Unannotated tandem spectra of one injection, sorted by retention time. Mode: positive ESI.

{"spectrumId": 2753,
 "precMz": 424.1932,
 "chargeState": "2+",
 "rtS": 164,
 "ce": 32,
 "data": [[159.0762, 999], [141.0657, 660], [187.0710, 533], [129.1026, 447], [661.3183, 399], [102.0552, 329], [72.0807, 323], [262.1410, 277], [240.1367, 227], [84.0806, 194], [124.0397, 177], [84.0441, 161], [373.1758, 152], [239.1512, 147], [142.0686, 107], [272.1234, 105], [662.3168, 100], [96.0440, 95], [226.1187, 93], [340.0356, 86], [415.1837, 83], [296.3651, 81], [107.3492, 78], [244.1252, 75], [390.2018, 74], [400.1954, 72], [296.8904, 72], [195.6914, 70]]}

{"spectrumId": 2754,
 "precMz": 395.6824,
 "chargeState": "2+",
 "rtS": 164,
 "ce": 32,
 "data": [[129.1023, 999], [72.0809, 687], [355.1591, 622], [373.1719, 547], [84.0449, 519], [262.1409, 472], [337.1494, 386], [240.1333, 322], [84.0810, 319], [181.0618, 268], [390.1955, 262], [239.1521, 228], [134.0448, 191], [102.0550, 179], [372.1870, 166], [101.0710, 134], [227.0651, 130], [383.1544, 128], [284.0877, 111], [199.0721, 102], [226.1169, 102], [88.0393, 83], [331.1559, 80], [222.1238, 75], [374.1742, 72], [133.6162, 67], [263.1438, 62], [272.1178, 61], [173.0568, 59], [509.9252, 58], [511.2366, 58], [291.4629, 56], [150.0039, 54], [160.2400, 53], [70.0293, 52], [147.1097, 50]]}

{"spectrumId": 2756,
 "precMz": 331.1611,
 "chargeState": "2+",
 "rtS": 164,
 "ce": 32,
 "data": [[183.1129, 999], [84.0445, 767], [102.0550, 680], [72.0809, 644], [129.1022, 456], [367.2111, 365], [496.2499, 342], [397.1840, 293], [130.0502, 288], [148.0606, 219], [433.2064, 208], [70.0655, 204], [70.0289, 194], [112.0875, 187], [468.2592, 183], [226.1195, 176], [304.1462, 175], [157.1096, 167], [373.1734, 162], [211.1076, 155], [239.1512, 154], [240.1339, 141], [415.1919, 135], [115.0861, 120], [84.0811, 113], [372.1874, 109], [173.0569, 105], [262.1414, 101], [201.1234, 100], [248.6299, 92], [339.2154, 85], [290.1501, 83], [56.0499, 79], [267.1447, 78], [368.2109, 77], [145.0618, 77]]}

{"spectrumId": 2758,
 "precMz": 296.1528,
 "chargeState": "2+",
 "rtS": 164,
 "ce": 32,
 "data": [[106.0500, 999], [129.1024, 957], [84.0445, 759], [86.0965, 478], [84.0809, 354], [299.0622, 337], [60.0448, 291], [292.6200, 275], [468.2434, 261], [226.1137, 260], [102.0548, 251], [355.1601, 250], [350.1331, 236], [284.1074, 183], [281.0506, 174], [283.6160, 165], [244.1300, 148], [440.2516, 141], [88.0392, 120], [141.0658, 119], [337.1504, 115], [226.5978, 104], [270.7700, 97], [159.0770, 96], [350.6393, 87], [278.1458, 79], [450.2368, 75], [198.1234, 69], [287.1477, 65], [462.2560, 62], [271.0995, 59], [130.1046, 58], [70.0289, 57], [293.1212, 55], [469.2486, 54], [265.0184, 53]]}

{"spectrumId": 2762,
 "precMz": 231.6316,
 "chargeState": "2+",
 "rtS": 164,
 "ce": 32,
 "data": [[129.1023, 999], [70.0289, 552], [106.0500, 504], [86.0965, 415], [84.0809, 304], [347.2283, 303], [60.0447, 258], [226.1185, 198], [244.1301, 166], [74.0238, 129], [198.1245, 123], [183.9122, 109], [88.0395, 84], [260.1961, 82], [197.1653, 62], [242.1857, 59], [165.1127, 51], [217.9528, 48], [357.2086, 47], [69.0704, 46], [130.1053, 45], [348.2289, 41], [219.1340, 39], [329.2152, 34], [201.9233, 32], [199.9428, 31], [101.1072, 30], [213.9227, 28], [339.2025, 28], [173.0819, 26], [224.1764, 26], [214.1920, 26], [147.1124, 25], [213.9601, 25], [129.0797, 24], [170.9157, 24]]}

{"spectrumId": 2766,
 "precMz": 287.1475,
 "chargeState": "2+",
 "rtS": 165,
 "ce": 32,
 "data": [[129.1024, 999], [106.0500, 999], [86.0966, 579], [84.0444, 526], [60.0447, 337], [84.0809, 291], [210.0480, 258], [355.1603, 245], [85.0287, 210], [468.2490, 184], [226.1187, 182], [337.1524, 162], [440.2541, 162], [153.0588, 122], [230.6362, 107], [152.0577, 101], [86.0322, 97], [88.0396, 96], [244.1292, 94], [125.0240, 90], [126.0271, 78], [319.1417, 70], [228.0593, 70], [209.0463, 67], [450.2296, 62], [198.1243, 58], [130.1060, 55], [231.1374, 54], [69.0701, 51], [462.2575, 51], [181.0620, 51], [356.1628, 49], [278.1407, 49], [309.1557, 46], [110.0714, 45], [102.0553, 43]]}

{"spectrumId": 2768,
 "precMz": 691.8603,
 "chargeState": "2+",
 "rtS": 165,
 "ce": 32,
 "data": [[691.8616, 999], [129.1024, 146], [110.0714, 92], [1036.5002, 72], [347.2296, 68], [133.0609, 59], [518.7516, 50], [683.3475, 42], [639.3398, 41], [682.8576, 40], [582.7943, 37], [244.0847, 33], [634.3541, 31], [101.0712, 29], [639.8330, 27], [528.2938, 26], [665.3470, 25], [630.3356, 23], [921.4547, 22], [625.8369, 21], [583.2976, 21], [1037.5011, 21], [625.3452, 20], [198.1234, 17], [519.2503, 16], [221.1039, 16], [630.8354, 15], [226.1198, 15], [1011.5844, 14], [227.0667, 14], [793.4197, 13], [922.4609, 13], [874.5153, 12], [195.0860, 12], [683.8474, 12], [452.2248, 11]]}

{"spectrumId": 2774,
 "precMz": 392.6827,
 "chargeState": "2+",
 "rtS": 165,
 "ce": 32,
 "data": [[392.6833, 999], [110.0715, 772], [156.0772, 447], [335.1711, 361], [187.1082, 203], [72.0807, 99], [335.6690, 88], [369.6774, 67], [239.1495, 62], [629.2897, 55], [112.0872, 54], [241.1305, 53], [88.0395, 49], [70.0650, 49], [102.0545, 42], [486.2678, 41], [514.2617, 41], [83.0603, 39], [249.0985, 36], [328.6567, 36], [500.2493, 36], [142.0859, 34], [601.2888, 33], [84.0446, 32], [267.1080, 32], [215.1027, 32], [312.1704, 32], [371.2025, 31], [115.0876, 31], [383.6798, 29], [269.1185, 29], [129.1015, 28], [157.0814, 26], [80.0331, 25], [285.1173, 24], [416.1834, 23]]}

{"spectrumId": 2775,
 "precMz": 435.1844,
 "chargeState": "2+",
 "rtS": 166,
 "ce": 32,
 "data": [[72.0808, 999], [435.1851, 953], [601.7776, 477], [159.0762, 407], [141.0659, 367], [110.0714, 311], [544.2674, 244], [187.0721, 215], [129.1022, 212], [102.0550, 200], [84.0445, 186], [73.0845, 152], [84.0814, 139], [324.0840, 134], [683.2934, 127], [543.7611, 120], [124.0398, 113], [601.2812, 98], [187.1065, 91], [342.1539, 83], [546.2825, 80], [169.0980, 78], [324.1644, 72], [215.1034, 66], [377.6703, 66], [602.2640, 65], [508.7428, 63], [568.2684, 63], [240.1373, 63], [111.0749, 63], [87.0557, 62], [101.0710, 56], [550.2615, 55], [70.0654, 52], [239.1516, 52], [279.1473, 51]]}

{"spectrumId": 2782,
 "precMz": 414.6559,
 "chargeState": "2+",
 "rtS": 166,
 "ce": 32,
 "data": [[405.6506, 999], [348.1371, 505], [414.6565, 494], [339.1332, 386], [406.1512, 384], [339.6263, 373], [226.1024, 296], [84.0445, 229], [396.6437, 227], [84.0809, 222], [283.6138, 164], [348.6364, 163], [226.5959, 155], [397.1438, 155], [284.1059, 137], [292.6200, 134], [129.1021, 115], [102.0549, 111], [330.6201, 109], [357.1432, 96], [340.1240, 95], [350.1346, 93], [235.1065, 79], [330.1277, 77], [110.0711, 76], [170.5677, 69], [274.6100, 69], [387.6416, 61], [275.1016, 59], [331.1199, 56], [234.6131, 54], [347.6496, 54], [406.6466, 53], [388.1372, 48], [231.0959, 47], [72.0807, 46]]}

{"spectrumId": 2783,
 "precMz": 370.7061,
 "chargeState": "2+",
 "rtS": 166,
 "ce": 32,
 "data": [[110.0715, 999], [370.7059, 884], [86.0965, 381], [129.1024, 251], [266.1242, 216], [155.0934, 191], [314.1641, 161], [84.0809, 160], [249.0986, 150], [87.0555, 144], [362.1951, 139], [296.6477, 91], [348.1937, 88], [305.1581, 88], [220.9976, 87], [305.6515, 72], [495.2661, 67], [212.0951, 64], [132.1023, 63], [229.1202, 62], [296.1547, 56], [347.7026, 54], [367.1712, 51], [361.7009, 47], [353.1898, 43], [221.1032, 42], [314.6645, 39], [246.1448, 38], [138.0653, 36], [166.0868, 35], [187.1073, 35], [362.6945, 34], [297.1487, 34], [226.1193, 33], [84.0443, 33], [133.0615, 32]]}

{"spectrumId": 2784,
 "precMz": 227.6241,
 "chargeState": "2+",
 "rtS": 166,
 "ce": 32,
 "data": [[183.9121, 999], [182.1178, 953], [156.0768, 597], [181.0594, 444], [84.0445, 428], [124.0393, 416], [209.0572, 395], [201.9227, 325], [269.1605, 294], [210.9893, 271], [139.0497, 249], [110.0722, 244], [229.9997, 234], [213.9216, 208], [99.0561, 194], [88.0393, 193], [164.1083, 191], [86.0963, 178], [108.0444, 159], [154.0489, 155], [210.1129, 148], [192.9808, 145], [99.0421, 144], [136.0393, 126], [247.0133, 119], [167.0454, 113], [203.9387, 113], [126.0553, 104], [231.0002, 100], [229.9183, 99], [129.0660, 85], [124.0758, 77], [219.9332, 77], [237.1253, 76], [198.1074, 74], [84.0806, 72]]}

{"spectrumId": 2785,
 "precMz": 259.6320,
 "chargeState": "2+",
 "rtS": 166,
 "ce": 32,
 "data": [[304.1610, 999], [187.1078, 877], [88.0394, 364], [72.0808, 318], [127.0861, 263], [286.1518, 250], [70.0653, 211], [84.0441, 208], [84.0810, 204], [152.0713, 199], [85.0284, 199], [242.1154, 191], [287.1355, 176], [102.0549, 161], [130.0495, 148], [148.0593, 145], [112.0866, 142], [403.2282, 130], [142.0862, 117], [305.1635, 113], [175.1177, 99], [239.1493, 99], [129.1028, 92], [227.9369, 79], [183.9107, 76], [175.0992, 73], [170.0801, 71], [169.0981, 70], [99.0918, 67], [147.1132, 65], [188.1108, 63], [164.8991, 62], [157.1088, 56], [115.0867, 55], [311.1801, 54], [207.1113, 54]]}

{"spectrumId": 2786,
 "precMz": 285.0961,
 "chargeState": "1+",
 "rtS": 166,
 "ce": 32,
 "data": [[153.0592, 999], [152.0568, 870], [135.0306, 12]]}

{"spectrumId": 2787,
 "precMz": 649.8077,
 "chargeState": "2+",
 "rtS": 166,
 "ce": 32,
 "data": [[649.8085, 999], [542.7626, 132], [110.0714, 121], [215.1026, 82], [640.8076, 60], [784.4050, 59], [641.2984, 58], [585.7670, 52], [392.7057, 52], [532.3268, 48], [381.1369, 48], [543.2639, 46], [647.3481, 41], [187.1083, 36], [253.0933, 36], [600.2738, 35], [404.2270, 31], [169.0965, 30], [159.0760, 27], [519.2567, 26], [129.1025, 22], [586.2609, 21], [767.3106, 21], [478.7173, 19], [175.1192, 18], [785.4017, 18], [576.7562, 18], [656.3140, 17], [600.7735, 17], [141.0656, 17], [899.4197, 16], [534.2496, 15], [115.0871, 14], [301.1155, 13], [276.1651, 13], [328.6586, 12]]}

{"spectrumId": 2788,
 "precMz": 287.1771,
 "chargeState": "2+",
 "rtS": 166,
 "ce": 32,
 "data": [[287.1771, 999], [230.6350, 656], [86.0965, 147], [84.0444, 146], [231.1363, 135], [70.0652, 125], [221.6300, 91], [175.1192, 89], [222.6577, 83], [278.1719, 78], [248.6475, 78], [278.6658, 74], [222.1235, 71], [112.0870, 67], [166.1139, 63], [225.6451, 61], [102.0550, 59], [154.0613, 54], [115.0868, 50], [209.0923, 45], [192.1053, 37], [269.1241, 34], [181.0975, 31], [213.1168, 31], [71.0493, 30], [272.1718, 29], [129.0661, 28], [257.6542, 28], [269.6585, 27], [249.1460, 27], [60.0558, 27], [193.1315, 25], [268.1393, 23], [172.0716, 21], [254.1599, 21], [271.1786, 20]]}

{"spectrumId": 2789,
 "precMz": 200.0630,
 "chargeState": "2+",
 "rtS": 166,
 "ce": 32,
 "data": [[164.5626, 999], [98.0963, 692], [173.5679, 439], [183.9120, 406], [128.1079, 322], [144.0660, 292], [86.0969, 259], [201.9236, 164], [155.5583, 158], [85.0282, 155], [182.1187, 142], [154.1583, 140], [151.5546, 116], [126.0552, 116], [116.0545, 94], [165.0648, 92], [154.0868, 90], [99.0449, 89], [182.0843, 83], [84.0444, 83], [147.0453, 80], [156.1016, 70], [158.0815, 67], [140.1068, 63], [50.0293, 62], [50.0338, 59], [84.0796, 53], [84.1282, 49], [213.0907, 45]]}

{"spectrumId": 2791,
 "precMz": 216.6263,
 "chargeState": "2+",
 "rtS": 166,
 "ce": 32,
 "data": [[181.0603, 999], [218.1499, 754], [129.1027, 674], [84.0810, 611], [164.5623, 579], [199.0719, 573], [202.9645, 559], [88.0393, 439], [152.0704, 413], [127.0869, 374], [116.0710, 370], [84.0442, 367], [102.0553, 359], [173.5678, 282], [187.1082, 257], [186.9691, 245], [136.0396, 231], [170.9146, 214], [201.1242, 197], [188.9254, 175], [72.0809, 162], [90.0549, 157], [70.0285, 147], [154.0507, 144], [199.1086, 141], [153.0669, 130], [174.9330, 123], [200.0628, 122], [155.0808, 122], [164.1058, 121], [110.0607, 106], [172.0623, 104], [74.0603, 98], [203.0055, 95], [160.9174, 90], [99.0924, 87]]}

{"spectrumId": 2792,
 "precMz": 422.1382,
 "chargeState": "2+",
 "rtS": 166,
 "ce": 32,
 "data": [[413.6369, 999], [84.0809, 809], [404.6319, 679], [84.0445, 575], [102.0550, 456], [129.1024, 412], [347.1186, 390], [72.0810, 298], [300.6069, 230], [409.0806, 218], [329.6011, 213], [356.1229, 195], [338.1135, 189], [199.1089, 181], [243.0979, 173], [287.1780, 163], [287.6760, 152], [405.1259, 148], [134.0451, 147], [396.1200, 147], [311.0815, 146], [454.1018, 146], [88.0395, 143], [338.6062, 137], [312.0706, 135], [129.0666, 133], [349.1187, 131], [262.1406, 129], [337.1518, 127], [436.0909, 126], [358.1214, 122], [362.1241, 120], [291.5960, 116], [355.0323, 112], [384.1158, 112], [395.6259, 111]]}

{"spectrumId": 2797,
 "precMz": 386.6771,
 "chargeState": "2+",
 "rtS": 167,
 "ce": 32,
 "data": [[129.1024, 999], [337.1505, 530], [72.0809, 493], [373.1718, 371], [240.1340, 289], [355.1624, 269], [262.1397, 265], [84.0811, 255], [372.1873, 194], [84.0445, 193], [239.1501, 182], [390.1998, 177], [227.0668, 160], [181.0609, 135], [134.0448, 129], [226.1180, 119], [101.0712, 116], [88.0394, 84], [383.1583, 68], [222.1221, 66], [199.0727, 62], [338.1547, 61], [245.1152, 56], [157.0975, 54], [130.1055, 52], [319.1371, 45], [139.0507, 42], [356.1638, 37], [272.1255, 37], [374.1744, 35], [102.0553, 35], [129.1248, 32], [400.1832, 27], [83.0598, 27], [241.1355, 26], [209.0569, 25]]}

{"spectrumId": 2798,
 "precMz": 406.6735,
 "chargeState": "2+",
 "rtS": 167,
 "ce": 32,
 "data": [[406.6730, 999], [397.6695, 761], [129.1023, 472], [84.0444, 328], [102.0554, 238], [84.0807, 219], [72.0809, 201], [398.1699, 197], [227.0673, 175], [240.1322, 163], [239.1517, 160], [355.1602, 160], [101.0705, 157], [568.2631, 149], [337.1492, 146], [435.2267, 107], [262.1391, 103], [181.0605, 102], [373.1777, 100], [324.1652, 86], [772.3430, 85], [156.0266, 79], [199.0703, 79], [134.0444, 77], [88.0394, 73], [279.1429, 72], [217.0812, 70], [383.1572, 65], [110.0710, 60], [349.1611, 56], [302.0957, 51], [257.1629, 51], [267.0577, 50], [390.1989, 47], [86.0963, 44], [147.0396, 40]]}

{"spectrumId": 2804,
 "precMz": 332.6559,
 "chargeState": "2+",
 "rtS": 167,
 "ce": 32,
 "data": [[332.6567, 999], [129.1023, 684], [249.0987, 560], [221.1036, 543], [84.0807, 366], [110.0713, 358], [306.1170, 342], [266.1366, 222], [70.0654, 204], [127.0874, 186], [176.0824, 175], [134.0446, 168], [416.2138, 150], [84.0451, 145], [275.1440, 125], [155.0830, 121], [323.6514, 111], [223.0848, 101], [183.1147, 100], [324.1475, 97], [169.0586, 97], [226.1570, 92], [88.0399, 89], [266.6375, 86], [283.1779, 74], [250.1029, 70], [320.1353, 70], [257.1324, 67], [262.1389, 65], [359.1937, 63], [102.0554, 60], [222.1075, 52], [195.0894, 49], [72.0813, 48], [166.0612, 48], [277.1422, 48]]}

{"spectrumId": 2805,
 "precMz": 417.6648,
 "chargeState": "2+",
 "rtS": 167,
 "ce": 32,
 "data": [[84.0446, 999], [110.0718, 979], [417.6662, 941], [397.8543, 449], [403.5294, 444], [812.3423, 408], [129.1025, 396], [470.2419, 395], [84.0808, 366], [159.0765, 316], [431.2744, 309], [324.1597, 246], [114.0552, 220], [101.0706, 202], [337.1480, 202], [302.7838, 199], [398.6608, 199], [435.2390, 171], [88.0388, 170], [350.8426, 170], [136.0396, 166], [399.6309, 162], [403.7220, 162], [72.0808, 158], [568.2950, 158], [679.2982, 157], [408.6465, 153], [397.5284, 151], [389.6487, 150], [133.0602, 148], [279.1433, 147], [86.0964, 143], [325.1616, 142], [383.5036, 142], [147.0775, 133], [70.0651, 131]]}

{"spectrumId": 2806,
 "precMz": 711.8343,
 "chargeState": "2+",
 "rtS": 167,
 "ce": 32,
 "data": [[711.8378, 999], [129.1022, 190], [110.0718, 173], [217.1184, 149], [702.8257, 91], [659.3097, 81], [274.0910, 81], [195.0863, 78], [204.0864, 68], [126.0564, 66], [133.0594, 63], [347.2290, 44], [567.2029, 44], [1216.0671, 40], [288.1485, 39], [116.0703, 39], [1097.6781, 35], [805.5281, 35], [275.0968, 34], [475.9140, 33], [168.0677, 31]]}

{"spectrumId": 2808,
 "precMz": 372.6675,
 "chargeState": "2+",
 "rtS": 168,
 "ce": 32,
 "data": [[129.1024, 999], [240.1341, 436], [70.0652, 234], [239.1502, 230], [116.0706, 197], [84.0808, 168], [154.0488, 155], [110.0721, 133], [222.1245, 128], [84.0449, 101], [336.0819, 92], [102.0546, 83], [83.0598, 83], [87.0549, 78], [88.0389, 75], [501.2382, 71], [355.1594, 66], [139.0854, 57], [223.1059, 56], [128.0819, 50], [308.0868, 49], [258.1463, 48], [199.0713, 48], [272.1259, 46], [112.0871, 39], [195.1125, 39], [129.1244, 38], [355.6360, 38], [72.0806, 36], [372.6638, 35], [216.0974, 31], [630.2558, 31], [326.1059, 28], [599.6675, 27], [401.1816, 26], [356.1517, 25]]}

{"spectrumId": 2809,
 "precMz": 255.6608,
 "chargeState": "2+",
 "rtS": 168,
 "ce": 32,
 "data": [[255.6611, 999], [206.1270, 914], [110.0717, 806], [72.0809, 371], [147.5873, 196], [206.6283, 177], [238.1176, 170], [145.0972, 165], [133.5891, 136], [373.2560, 134], [153.5991, 116], [84.0441, 114], [70.0653, 105], [183.1244, 97], [183.9126, 91], [156.5926, 89], [277.1397, 82], [411.2429, 74], [294.1653, 68], [112.0872, 67], [196.9203, 64], [118.0855, 62], [274.1880, 61], [241.9148, 58], [123.0548, 57], [227.0681, 57], [128.0701, 55], [211.1550, 54], [225.0417, 54], [140.0823, 54], [240.4297, 51], [232.6588, 51], [235.1164, 51], [93.0442, 51], [138.0671, 50], [111.0751, 49]]}

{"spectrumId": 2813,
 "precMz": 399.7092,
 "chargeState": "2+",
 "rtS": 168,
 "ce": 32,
 "data": [[110.0715, 999], [399.7040, 712], [129.1023, 280], [84.0809, 229], [84.0441, 202], [390.6892, 168], [72.0804, 167], [102.0543, 132], [195.0876, 131], [130.0492, 129], [267.9903, 129], [391.1864, 110], [147.0766, 106], [302.8118, 95], [156.0776, 85], [86.0963, 79], [216.1376, 73], [115.9712, 72], [233.1403, 66], [72.4010, 54]]}

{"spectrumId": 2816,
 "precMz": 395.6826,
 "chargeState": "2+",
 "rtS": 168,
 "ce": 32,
 "data": [[129.1024, 999], [337.1502, 467], [72.0811, 457], [355.1623, 455], [373.1751, 418], [84.0449, 399], [262.1376, 394], [240.1361, 342], [390.1971, 258], [227.0682, 251], [372.1874, 247], [102.0555, 239], [84.0811, 236], [101.0712, 220], [181.0604, 200], [199.0720, 189], [239.1526, 181], [134.0450, 147], [157.0975, 102], [226.1193, 85], [100.9431, 84], [172.7305, 83], [87.2426, 79], [88.0388, 79], [199.0074, 75]]}

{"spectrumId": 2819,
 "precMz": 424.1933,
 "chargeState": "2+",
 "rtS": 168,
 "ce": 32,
 "data": [[159.0765, 999], [141.0660, 781], [187.0716, 586], [129.1025, 579], [102.0549, 416], [661.3180, 367], [72.0807, 319], [84.0446, 301], [262.1400, 289], [240.1339, 235], [124.0394, 194], [239.1505, 178], [84.0809, 165], [373.1696, 162], [101.0709, 151], [355.1599, 121], [331.1593, 115], [226.1192, 112], [390.1977, 110], [96.0443, 108], [272.1215, 104], [372.1871, 99], [662.3156, 97], [134.0444, 95], [546.2910, 82], [244.1294, 79], [145.0613, 61], [160.0789, 61], [400.1764, 59], [173.0548, 58], [181.0579, 50], [643.2891, 44], [170.0442, 44], [222.1190, 43], [114.0546, 42], [142.0502, 41]]}

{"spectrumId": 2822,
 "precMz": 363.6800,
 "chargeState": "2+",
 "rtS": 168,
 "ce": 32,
 "data": [[84.0444, 999], [110.0714, 777], [130.0500, 688], [147.0765, 684], [251.1502, 515], [223.1553, 443], [241.0817, 258], [101.0709, 197], [452.2256, 188], [346.1612, 182], [434.2128, 146], [178.1341, 145], [365.1933, 133], [102.0549, 125], [580.2858, 121], [129.0662, 118], [281.6394, 108], [337.6494, 100], [290.1603, 96], [469.2544, 93], [258.1090, 79], [346.6614, 71], [310.1019, 66], [138.0668, 64], [562.2750, 64], [323.6490, 63], [86.0966, 63], [451.2409, 57], [252.1530, 50], [240.0948, 49], [308.1724, 47], [203.6147, 46], [195.0768, 45], [224.1594, 44], [198.0882, 41], [223.0730, 38]]}

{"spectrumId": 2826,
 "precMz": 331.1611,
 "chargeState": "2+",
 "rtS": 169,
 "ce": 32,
 "data": [[183.1130, 999], [84.0445, 707], [102.0550, 634], [72.0809, 390], [367.2077, 345], [496.2512, 283], [130.0500, 271], [397.1807, 270], [70.0653, 226], [148.0606, 207], [468.2555, 195], [157.1084, 188], [433.2026, 174], [112.0865, 169], [304.1482, 146], [211.1073, 144], [415.1941, 131], [115.0864, 126], [129.1017, 121], [184.1140, 94], [201.1231, 92], [369.1874, 88], [339.2147, 83], [248.6290, 77], [290.1461, 74], [239.1505, 74], [497.2509, 68], [241.0800, 66], [138.0916, 66], [267.1443, 64], [286.1528, 63], [234.6320, 59], [56.0499, 57], [226.1196, 57], [110.0718, 52], [262.1390, 50]]}

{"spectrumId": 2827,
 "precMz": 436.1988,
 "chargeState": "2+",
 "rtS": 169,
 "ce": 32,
 "data": [[110.0714, 999], [436.1987, 933], [369.6800, 322], [187.1078, 189], [427.1934, 178], [378.6854, 177], [383.6776, 157], [370.1795, 111], [629.2899, 89], [312.1664, 85], [392.6818, 79], [72.0808, 76], [427.6931, 74], [239.1510, 54], [379.1866, 52], [384.1770, 51], [486.2673, 48], [241.1299, 47], [243.1084, 47], [371.2029, 45], [514.2634, 44], [112.0869, 43], [326.1638, 42], [225.0982, 42], [601.2933, 41], [70.0652, 39], [102.0551, 36], [500.2460, 36], [111.0748, 35], [156.0773, 33], [88.0395, 33], [106.0497, 33], [335.1695, 32], [215.1013, 31], [93.0448, 31], [360.6754, 30]]}

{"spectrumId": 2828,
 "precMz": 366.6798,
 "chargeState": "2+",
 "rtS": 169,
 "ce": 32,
 "data": [[159.0765, 999], [141.0659, 777], [187.0715, 562], [546.2884, 414], [102.0550, 407], [129.1023, 404], [258.1447, 350], [72.0808, 344], [84.0445, 315], [124.0392, 217], [84.0809, 214], [147.1130, 196], [101.0712, 188], [257.1613, 171], [431.2649, 166], [130.0861, 164], [275.1705, 150], [70.0654, 134], [96.0444, 114], [110.0712, 113], [240.1320, 94], [116.0710, 93], [272.1239, 92], [547.2881, 83], [239.1498, 80], [70.0288, 66], [157.0977, 65], [355.1625, 57], [160.0796, 55], [244.1300, 54], [226.1174, 52], [170.0453, 52], [357.6707, 51], [349.1617, 47], [337.1527, 47], [142.0495, 45]]}

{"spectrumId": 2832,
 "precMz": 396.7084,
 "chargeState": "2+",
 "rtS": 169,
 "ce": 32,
 "data": [[129.1028, 999], [72.0808, 473], [262.1404, 307], [373.1777, 307], [84.0445, 287], [86.0964, 286], [84.0808, 278], [337.1525, 247], [338.1546, 246], [240.1363, 219], [102.0553, 209], [355.1623, 202], [130.1054, 183], [181.0613, 180], [227.0669, 172], [239.1480, 161], [390.2030, 152], [356.1636, 143], [374.1762, 132], [263.1450, 128], [199.0704, 124], [88.0400, 121], [101.0710, 121], [372.1845, 107], [391.2102, 98], [383.1565, 98], [241.1405, 95], [558.4564, 87], [129.0672, 79], [70.0293, 79], [72.9274, 79], [68.4382, 67], [88.9348, 67], [118.1510, 64], [142.1034, 63]]}

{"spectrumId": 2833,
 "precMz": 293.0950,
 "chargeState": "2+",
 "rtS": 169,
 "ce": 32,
 "data": [[84.0445, 999], [284.0894, 963], [206.0636, 915], [228.5743, 788], [136.0758, 661], [183.0604, 577], [261.5783, 520], [182.0811, 515], [205.5715, 505], [102.0551, 486], [247.1082, 474], [284.5862, 473], [262.0738, 248], [165.0544, 231], [220.0604, 230], [110.0721, 194], [270.5836, 155], [264.9640, 144], [169.5560, 125], [229.0742, 125], [130.0505, 122], [197.0582, 120], [202.9642, 120], [206.5655, 118], [275.5787, 116], [183.5607, 105], [246.9531, 103], [276.0726, 93], [160.9535, 91], [456.1392, 82], [72.0812, 80], [192.0659, 79], [285.0840, 77], [83.0606, 74], [90.9483, 73], [377.1153, 71]]}

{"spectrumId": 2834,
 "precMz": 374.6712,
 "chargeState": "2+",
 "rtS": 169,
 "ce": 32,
 "data": [[110.0715, 999], [374.6714, 778], [223.1556, 258], [498.1931, 236], [251.1506, 168], [611.2772, 141], [178.1340, 110], [370.1326, 76], [483.2182, 65], [138.0662, 59], [355.1592, 53], [366.1588, 45], [111.0749, 39], [499.1956, 38], [242.0734, 35], [453.1702, 34], [83.0606, 31], [612.2816, 31], [324.1277, 29], [86.0964, 29], [310.6410, 25], [566.2599, 24], [84.0807, 23], [206.1293, 22], [123.0536, 22], [365.6639, 21], [437.2119, 21], [147.0760, 21], [84.0444, 21], [224.1595, 21], [93.0445, 20], [438.2007, 20], [352.1498, 19], [130.0503, 19], [252.1534, 18], [465.2050, 18]]}

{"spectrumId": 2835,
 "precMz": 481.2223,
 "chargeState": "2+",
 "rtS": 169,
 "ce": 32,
 "data": [[110.0716, 999], [481.2234, 809], [200.1035, 346], [89.0710, 317], [129.1026, 249], [183.0775, 237], [84.0808, 222], [72.0811, 160], [84.0443, 149], [136.0755, 143], [762.3439, 131], [195.0862, 122], [167.0934, 111], [437.1905, 100], [276.1578, 97], [633.2991, 90], [463.7035, 84], [166.0507, 84], [464.2070, 82], [111.0744, 78], [419.8521, 74], [744.3486, 69], [209.1392, 65], [441.1888, 64], [472.2119, 63], [329.1447, 62], [470.2442, 62], [615.2943, 61], [437.8601, 56], [472.7164, 55], [358.1510, 52], [487.2025, 50], [413.2170, 49], [266.1655, 48], [178.0621, 46], [101.0714, 44]]}

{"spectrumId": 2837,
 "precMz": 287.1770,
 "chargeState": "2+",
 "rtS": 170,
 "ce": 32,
 "data": [[287.1773, 999], [230.6351, 566], [86.0961, 121], [231.1372, 107], [84.0446, 104], [248.6478, 102], [221.6303, 93], [278.1717, 88], [166.1140, 79], [70.0652, 75], [175.1186, 72], [222.1241, 71], [102.0550, 64], [213.1174, 58], [222.6545, 54], [225.6411, 50], [115.0862, 44], [278.6660, 41], [154.0598, 40], [268.1342, 35], [209.6264, 34], [112.0869, 33], [279.1692, 32], [257.6547, 31], [172.0698, 30], [209.0928, 29], [269.1230, 27], [171.6902, 26], [216.6130, 26], [129.0664, 25], [167.6619, 24], [71.0483, 23]]}

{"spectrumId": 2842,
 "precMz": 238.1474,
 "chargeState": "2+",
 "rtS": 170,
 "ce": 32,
 "data": [[86.0965, 999], [129.1023, 588], [74.0601, 482], [84.0809, 333], [84.0445, 291], [230.1502, 236], [344.1924, 186], [374.2406, 164], [132.1020, 122], [56.0497, 116], [206.6317, 103], [212.1388, 99], [208.1081, 79], [215.6380, 74], [87.0555, 70], [226.1201, 70], [326.1829, 70], [215.1437, 68], [206.1376, 59], [345.1842, 59], [194.1292, 58], [271.1412, 56], [191.0818, 47], [198.1242, 46], [87.1003, 45], [243.1466, 42], [329.2222, 42], [139.0871, 41], [327.1679, 41], [246.1456, 41], [281.1875, 41], [133.0603, 39], [224.0647, 39], [339.2030, 37], [197.6268, 37], [229.1202, 35]]}

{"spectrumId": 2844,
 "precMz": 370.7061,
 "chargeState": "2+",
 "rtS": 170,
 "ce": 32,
 "data": [[110.0716, 999], [370.7061, 732], [86.0965, 341], [129.1023, 261], [266.1245, 191], [155.0934, 157], [314.1667, 154], [84.0808, 139], [87.0553, 128], [296.6493, 107], [249.0984, 106], [362.1922, 99], [305.1570, 77], [348.1988, 76], [241.1278, 73], [132.1025, 70], [305.6538, 66], [495.2688, 65], [212.0967, 61], [353.1836, 57], [296.1544, 56], [138.0664, 49], [229.1196, 48], [347.7018, 47], [84.0443, 41], [362.6917, 41], [70.0653, 40], [187.1089, 38], [221.1028, 37], [248.1142, 35], [246.1427, 34], [361.6985, 33], [111.0750, 32], [230.1555, 32], [112.0876, 31], [139.0869, 31]]}

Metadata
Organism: Homo sapiens
Instrument: Thermo Q Exactive HF-X Orbitrap
Sample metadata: material: seminal plasma; birth outcome: Not-live birth; clinical group: normal semen quality; chromatography: Reversed phase; Acquity UPLC HSS T3 C18 (100 x 2.1mm, 1.8um); seminal quality: NSQ
Study: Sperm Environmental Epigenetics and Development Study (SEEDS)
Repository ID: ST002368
